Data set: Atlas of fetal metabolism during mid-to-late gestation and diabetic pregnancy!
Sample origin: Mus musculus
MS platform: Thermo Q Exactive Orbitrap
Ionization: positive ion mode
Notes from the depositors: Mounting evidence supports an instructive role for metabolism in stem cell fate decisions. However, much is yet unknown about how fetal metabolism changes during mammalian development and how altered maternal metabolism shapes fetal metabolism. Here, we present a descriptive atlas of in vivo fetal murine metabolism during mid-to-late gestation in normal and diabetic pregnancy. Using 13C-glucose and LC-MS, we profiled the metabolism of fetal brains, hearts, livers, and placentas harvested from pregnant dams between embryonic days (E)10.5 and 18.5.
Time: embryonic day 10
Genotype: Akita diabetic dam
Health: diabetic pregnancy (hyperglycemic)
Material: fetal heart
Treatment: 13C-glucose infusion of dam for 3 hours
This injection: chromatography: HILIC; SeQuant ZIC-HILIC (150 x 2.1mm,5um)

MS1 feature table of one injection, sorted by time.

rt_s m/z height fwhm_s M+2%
435 258.0800 1.9e5 16 -
435 343.1539 1.7e5 22 -
435 446.1596 1.3e5 25 -
435 258.0506 1.2e5 22 -
435 312.1398 9.7e4 28 -
435 104.1078 8.7e4 19 -
435 258.1328 8.0e4 22 -
435 405.1078 7.8e4 10 -
435 472.1349 6.0e4 13 -
435 328.1872 5.4e4 25 -
435 146.1657 5.3e4 101 -
438 258.1582 2.7e5 22 -
438 398.0336 1.7e5 15 -
438 90.0327 1.6e5 19 -
438 245.0807 1.3e5 16 -
438 389.1799 1.0e5 19 -
438 405.2099 7.7e4 21 -
438 273.0187 7.5e4 15 -
438 270.1189 7.5e4 22 -
438 90.0440 6.6e4 25 -
438 196.0610 4.6e4 38 -
438 90.0496 4.5e4 21 -
438 93.0562 3.7e4 21 -
438 81.0179 3.4e4 51 -
441 263.1465 2.8e5 19 -
441 773.0788 2.1e5 15 -
441 132.0900 2.0e5 21 -
441 258.2239 1.9e5 28 -
441 315.1497 1.8e5 31 -
441 523.0490 1.7e5 15 -
441 284.0803 1.1e5 22 -
441 705.2247 9.0e4 19 -
441 131.0821 5.8e4 25 -
441 87.0794 5.1e4 21 -
441 290.1004 4.0e4 15 -
441 320.0918 3.9e4 22 -
441 195.0884 3.8e4 44 -
444 230.0961 2.8e5 22 -
444 170.0580 2.7e5 18 -
444 114.0667 2.5e5 25 -
444 715.1293 2.3e5 15 -
444 343.1649 1.7e5 25 -
444 90.0780 1.5e5 25 -
444 468.1093 1.0e5 15 -
444 90.0585 1.0e5 22 -
444 301.1431 8.6e4 28 -
444 442.0529 6.8e4 22 -
444 90.0675 6.4e4 21 -
444 72.0560 6.2e4 21 -
444 90.0507 4.9e4 15 -
444 164.0921 4.5e4 25 -
444 593.1250 3.7e4 12 -
447 129.0663 2.6e5 19 -
447 126.0605 2.6e5 19 -
447 126.0080 2.4e5 12 -
447 147.0286 2.0e5 12 -
447 626.0816 1.9e5 22 24
447 90.0651 1.6e5 25 -
447 84.0450 1.6e5 9 -
447 90.0465 1.4e5 25 -
447 725.1981 9.1e4 35 -
447 126.0162 8.2e4 19 -
447 156.0548 7.7e4 78 -
447 406.1283 7.0e4 28 -
447 420.3196 7.0e4 133 -
447 91.0525 6.4e4 18 -
447 217.1299 6.3e4 19 -
447 876.1083 5.9e4 15 -
447 126.0313 5.4e4 28 -
447 232.0820 4.8e4 12 -
450 127.0218 2.3e5 22 -
450 501.0668 2.2e5 25 -
450 147.0914 1.6e5 22 -
450 90.0333 1.1e5 32 -
450 156.0986 1.0e5 63 -
450 151.0896 9.1e4 12 -
450 378.0472 6.1e4 16 -
450 110.0078 5.9e4 25 -
450 751.0949 5.9e4 19 -
450 189.1238 5.3e4 28 -
450 404.2072 5.1e4 54 -
450 762.2463 4.2e4 31 -
450 503.0626 3.2e4 16 -
450 256.2640 2.8e4 89 -
450 111.0253 2.7e4 19 -
450 82.0527 2.2e4 41 -
450 100.0764 1.7e4 28 -
453 126.0064 2.8e5 22 -
453 735.1014 2.2e5 25 34
453 167.0489 2.0e5 25 -
453 126.0369 1.9e5 22 -
453 126.0272 1.9e5 25 -
453 147.0671 1.6e5 19 -
453 126.0263 1.3e5 25 -
453 126.0412 1.2e5 25 -
453 360.0567 1.1e5 22 -
453 860.1165 1.1e5 19 -
453 127.0195 9.1e4 22 -
453 212.0635 9.0e4 60 -
453 130.0664 8.5e4 22 -
453 518.0932 8.1e4 22 -
453 126.0317 7.1e4 13 -
453 110.0144 7.0e4 16 -
453 110.0401 6.9e4 22 -
453 156.0833 6.9e4 38 -
453 126.0141 6.9e4 22 -
453 985.1298 6.8e4 22 -
453 393.0782 6.6e4 19 -
453 353.0872 4.9e4 19 -
453 723.1144 4.3e4 19 -
453 225.1237 3.4e4 22 -
453 252.0347 3.4e4 12 -
453 156.0893 2.5e4 47 -
453 192.1600 2.3e4 29 -
456 147.0817 2.8e5 31 -
456 147.0691 2.1e5 28 -
456 559.1592 1.9e5 22 -
456 147.0644 1.7e5 26 -
456 272.0802 1.7e5 31 20
456 147.0886 1.6e5 26 -
456 147.0623 1.3e5 19 -
456 351.0807 1.1e5 19 -
456 171.0768 1.0e5 32 -
456 522.1218 1.0e5 22 -
456 136.0616 7.9e4 26 -
456 272.0915 7.8e4 22 -
456 126.0586 7.7e4 31 -
456 598.1005 5.2e4 19 -
456 757.0830 4.9e4 22 -
456 669.1335 4.6e4 16 -
456 131.0474 4.5e4 19 -
456 311.1240 4.2e4 19 -
456 862.1123 4.1e4 16 -
456 230.0449 3.9e4 38 -
456 719.1062 3.9e4 19 -
456 75.0316 3.2e4 16 -
456 290.2695 3.1e4 35 -
456 633.1193 2.5e4 19 -
460 101.0716 2.1e5 25 -
460 321.1154 1.9e5 28 -
460 92.0172 1.8e5 25 -
460 789.1324 1.7e5 19 -
460 125.9858 1.7e5 28 -
460 258.0759 1.2e5 22 -
460 73.7903 1.1e5 16 -
460 156.0562 1.1e5 56 -
460 130.0338 1.0e5 29 -
460 126.0023 8.1e4 25 -
460 152.0936 8.0e4 22 -
460 109.9972 7.3e4 19 -
460 594.0914 6.8e4 16 -
460 110.0151 6.4e4 19 -
460 278.1005 6.4e4 25 -
460 367.1506 5.6e4 22 -
460 647.1346 5.4e4 19 -
460 130.0903 5.4e4 22 -
460 110.0320 5.1e4 19 -
460 542.0693 4.1e4 16 -
460 130.0294 4.0e4 19 -
460 206.0486 3.3e4 13 -
460 130.0319 2.7e4 26 -
460 281.2674 2.6e4 26 -
460 74.0240 2.1e4 19 -
460 130.0606 2.1e4 16 -
460 229.1303 2.0e4 19 -
463 123.0558 1.2e5 26 -
463 156.0247 1.0e5 38 -
463 130.0109 9.0e4 22 -
463 156.0701 8.2e4 26 -
463 212.0871 7.3e4 26 -
463 469.0768 7.2e4 19 -
463 167.0344 7.2e4 19 -
463 426.0483 6.6e4 26 -
463 914.1464 6.2e4 22 -
463 148.0988 5.8e4 22 -
463 508.1055 5.1e4 22 -
463 119.0902 4.9e4 41 -
463 87.0560 4.9e4 23 -
463 219.0404 4.4e4 19 -
463 302.1464 3.8e4 26 -
463 133.0204 3.8e4 19 -
463 506.1262 3.7e4 16 -
463 173.0923 3.5e4 26 -
463 134.0581 3.5e4 19 -
463 242.0809 3.2e4 13 -
463 360.1710 2.1e4 19 -
466 156.1285 8.4e4 38 -
466 116.0348 5.9e4 26 -
466 323.1456 5.2e4 23 -
466 268.1031 5.1e4 29 -
466 156.1028 5.1e4 56 -
466 272.1723 4.1e4 23 -
466 251.0700 3.7e4 23 -
466 507.0541 3.3e4 22 -
466 244.1660 3.0e4 19 -
466 502.3175 2.8e4 23 -
466 299.3061 2.6e4 23 -
466 224.1862 2.5e4 19 -
469 473.1206 2.0e5 19 -
469 169.0586 1.1e5 26 -
469 220.0820 1.0e5 22 -
469 550.1617 4.9e4 19 -
469 344.1491 4.4e4 23 -
469 382.0388 4.4e4 19 -
469 231.1344 3.8e4 16 -
469 324.1498 2.3e4 16 -
469 657.2758 2.1e4 16 -
472 361.1835 1.5e5 22 -
472 155.0429 1.4e5 19 -
472 433.1065 1.1e5 16 -
472 352.1020 7.5e4 19 -
472 397.0954 4.1e4 13 -
472 413.0900 3.8e4 13 -
472 182.0453 3.0e4 22 -
476 219.0980 2.0e5 16 -
476 315.1588 1.6e5 22 -
476 157.0743 1.6e5 47 -
476 156.0263 1.1e5 13 -
476 144.9826 1.0e5 257 -
476 301.1433 9.7e4 16 -
476 265.0241 9.0e4 19 -
476 270.0647 8.7e4 31 -
476 273.0755 8.6e4 16 -
476 346.0471 7.8e4 13 -
476 295.1141 6.9e4 28 -
476 86.0608 6.1e4 37 -
476 87.0448 6.0e4 16 -
476 231.0650 5.8e4 13 -
476 183.1497 5.0e4 16 -
476 266.1238 4.7e4 16 -
476 333.1777 4.4e4 13 -
476 204.1347 4.3e4 16 -
476 305.1019 4.2e4 16 -
476 257.1534 2.9e4 13 -
479 519.1800 1.6e5 16 -
479 233.0772 9.7e4 19 -
479 148.0118 9.6e4 18 -
479 293.0925 8.9e4 19 -
479 124.9991 8.7e4 13 -
479 310.0571 8.3e4 15 -
479 98.9836 7.7e4 18 -
479 318.1302 7.2e4 41 -
479 146.9807 5.7e4 66 -
479 91.2875 3.4e4 38 -
482 359.1487 2.1e5 31 -
482 291.0854 2.0e5 22 -
482 203.1146 1.4e5 25 -
482 88.1128 8.6e4 21 -
482 437.1358 8.1e4 15 -
482 175.1086 7.3e4 25 -
482 331.0705 7.1e4 21 -
482 109.0606 6.8e4 18 -
482 441.1491 5.8e4 18 -
482 148.0528 5.0e4 38 -
482 596.1598 4.6e4 13 -
482 438.1384 4.1e4 12 -
482 531.1374 3.4e4 13 -
485 435.1287 1.9e5 21 -
485 493.1238 1.4e5 21 -
485 202.0711 9.8e4 25 -
485 86.0962 6.8e4 15 -
485 175.0719 6.7e4 21 -
485 85.0485 4.2e4 21 -
488 148.0132 2.8e5 18 -
488 339.1432 2.5e5 21 -
488 148.0560 2.3e5 15 -
488 125.0000 2.0e5 22 -
488 98.9843 1.7e5 18 -
488 351.1105 1.4e5 18 -
488 149.0579 1.4e5 25 -
488 477.1620 1.2e5 18 -
488 513.1406 1.1e5 25 -
488 263.0551 9.9e4 34 -
488 339.1086 8.4e4 15 -
488 149.0435 6.0e4 21 -
488 104.0623 5.4e4 18 -
488 578.2281 5.3e4 12 -
488 148.0496 4.9e4 21 -
488 103.0590 4.8e4 21 -
488 80.9736 4.7e4 25 -
488 156.0421 4.7e4 21 -
488 91.7841 4.6e4 15 -
488 356.0330 4.3e4 15 -
488 71.0730 4.0e4 12 -
488 421.1119 3.7e4 22 -
488 104.1069 3.4e4 15 -
488 298.0973 2.8e4 40 -
491 148.0407 2.6e5 18 -
491 389.1222 2.6e5 18 -
491 102.0556 2.5e5 25 -
491 148.0829 1.7e5 18 -
491 148.0665 1.6e5 18 -
491 799.2436 1.4e5 28 -
491 367.1159 1.3e5 12 -
491 582.2116 1.3e5 12 -
491 318.0482 1.1e5 18 -
491 359.1691 1.1e5 15 -
491 264.0480 9.4e4 41 -
491 148.0869 7.9e4 13 -
491 86.0965 7.8e4 13 -
491 361.1548 7.2e4 50 -
491 550.2066 7.0e4 12 -
491 378.1244 6.4e4 12 -
491 149.0160 6.3e4 18 -
491 150.0188 4.9e4 18 -
491 367.0433 4.8e4 15 -
491 151.0672 4.6e4 19 -
491 113.0003 3.8e4 18 -
491 166.1077 3.3e4 28 -
491 154.0446 3.0e4 86 -
491 164.0919 3.0e4 34 -
491 86.0518 2.3e4 21 -
494 222.0296 2.6e5 28 -
494 184.0944 2.3e5 25 -
494 136.0515 2.0e5 16 -
494 297.5888 1.5e5 19 -
494 161.1286 7.1e4 31 -
494 402.1551 4.9e4 28 -
494 264.0551 4.5e4 28 -
494 148.0476 4.2e4 31 -
494 307.5757 4.1e4 15 -
494 250.0934 3.6e4 31 -
494 473.1375 3.3e4 28 -
494 149.0703 3.3e4 28 -
494 117.0664 2.5e4 47 -
497 159.0768 2.3e5 19 -
497 148.1100 1.4e5 28 -
497 186.1608 1.2e5 19 -
497 263.0501 8.5e4 41 -
497 212.0603 8.2e4 66 -
497 184.0111 7.7e4 29 -
497 384.1156 6.2e4 19 -
497 246.1567 6.1e4 31 -
497 246.0800 5.9e4 34 -
497 470.1447 3.9e4 44 -
500 144.0659 2.0e5 22 -
500 158.0451 1.7e5 19 -
500 184.1131 1.3e5 31 -
500 170.0427 1.1e5 25 -
500 336.1407 1.1e5 16 -
500 285.1198 1.1e5 22 -
500 381.1038 9.6e4 16 -
500 339.0936 8.8e4 16 -
500 358.1228 7.4e4 16 -
500 284.0333 6.7e4 25 -
500 548.1728 6.4e4 13 -
500 249.0544 4.3e4 16 -
500 274.1038 3.4e4 16 -
500 156.0509 2.9e4 19 -
504 137.0552 1.6e5 19 -
504 116.0348 1.2e5 19 -
504 490.1776 1.1e5 19 26
504 340.0285 1.1e5 32 -
504 88.0401 9.9e4 22 -
504 198.0375 8.5e4 16 -
504 428.1797 7.1e4 19 -
504 373.1646 6.2e4 16 -
504 346.0474 2.8e4 19 -
504 217.1074 2.4e4 449 -
504 170.1180 1.9e4 52 -
507 238.0927 1.1e5 35 -
507 156.0271 1.1e5 22 -
507 227.2235 8.9e4 35 -
507 560.0805 6.1e4 16 -
507 178.0090 5.8e4 13 -
507 271.1044 4.4e4 19 -
507 302.0642 4.4e4 19 -
507 134.0035 4.2e4 16 -
507 156.0705 3.6e4 38 -
507 378.0698 3.5e4 13 -
507 504.1938 3.2e4 16 -
507 576.1940 3.1e4 19 -
507 249.1087 3.1e4 19 -
507 134.0400 2.7e4 13 -
507 142.0867 1.9e4 408 -
507 156.1037 1.9e4 45 -
507 89.0434 1.8e4 16 -
507 226.1553 1.8e4 19 -
510 173.0215 2.8e5 16 -
510 311.1171 2.0e5 19 -
510 476.1623 1.4e5 19 -
510 306.0760 1.2e5 22 -
510 381.0802 8.8e4 19 -
510 195.0036 8.3e4 13 -
510 314.1273 4.5e4 16 -
510 406.1286 4.3e4 16 -
510 511.0977 4.3e4 13 -
510 190.0476 3.8e4 13 -
510 134.0815 3.7e4 22 -
510 323.1025 3.7e4 26 -
510 306.0592 3.6e4 13 -
510 315.1305 3.5e4 16 -
510 212.1382 3.5e4 45 -
510 145.0499 3.0e4 19 -
510 456.2019 2.9e4 19 -
510 163.0603 2.4e4 19 -
510 308.0660 2.0e4 16 -
510 221.1136 1.7e4 13 -
510 212.0228 1.7e4 25 -
510 294.1099 1.5e4 13 -
